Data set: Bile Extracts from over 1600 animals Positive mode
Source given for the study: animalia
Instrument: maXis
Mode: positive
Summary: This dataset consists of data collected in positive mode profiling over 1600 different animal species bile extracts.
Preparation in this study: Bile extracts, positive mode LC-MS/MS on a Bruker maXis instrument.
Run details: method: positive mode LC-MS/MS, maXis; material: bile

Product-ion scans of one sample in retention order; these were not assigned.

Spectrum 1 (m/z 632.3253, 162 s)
186.089:39
201.124:100
219.134:23
229.120:42
271.177:24
299.172:24
301.114:25
343.160:37
386.203:35
414.198:50

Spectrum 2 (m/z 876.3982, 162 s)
201.126:11
229.123:9
242.111:19
311.139:11
329.149:11
444.173:20
445.172:7
561.250:100
562.252:32
648.294:11

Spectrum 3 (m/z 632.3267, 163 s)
186.089:35
201.124:100
229.122:37
255.135:19
271.178:26
299.173:18
301.115:31
343.161:26
386.204:32
414.198:45

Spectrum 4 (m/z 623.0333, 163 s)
393.972:24
413.976:15
415.974:12
455.986:19
475.990:20
477.986:35
540.006:100
541.012:12
558.014:26
623.033:97

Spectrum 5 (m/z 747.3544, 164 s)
186.087:40
219.137:30
231.063:37
257.082:33
271.177:40
299.172:67
398.128:34
416.140:38
501.231:39
529.228:100

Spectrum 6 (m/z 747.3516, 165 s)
186.089:42
219.136:37
231.062:54
257.080:35
271.177:45
299.172:48
398.132:36
416.139:48
501.231:39
529.224:100

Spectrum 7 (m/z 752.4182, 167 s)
126.059:9
185.093:5
195.116:11
227.181:5
332.144:22
429.196:61
430.198:14
526.250:100
527.252:33
528.255:9

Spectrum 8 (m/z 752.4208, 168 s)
126.057:10
185.094:6
195.114:13
227.178:5
332.143:21
429.198:64
430.197:12
526.144:5
526.250:100
527.253:30

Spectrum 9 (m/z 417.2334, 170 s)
127.054:57
129.105:36
132.104:25
143.120:26
145.061:39
173.057:52
173.129:59
183.118:42
201.119:100
243.128:27

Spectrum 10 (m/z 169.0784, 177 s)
98.041:1
110.075:7
115.057:19
116.052:5
140.047:3
141.054:1
142.069:9
149.085:1
167.057:3
169.079:100

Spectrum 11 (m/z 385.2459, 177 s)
110.074:33
116.075:33
129.105:46
143.120:100
156.085:26
171.118:18
213.125:21
215.139:14
225.099:12
229.154:12

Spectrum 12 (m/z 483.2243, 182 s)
116.073:21
120.085:23
136.079:100
137.083:11
155.085:5
177.104:35
178.103:7
205.097:15
279.138:9
481.263:17
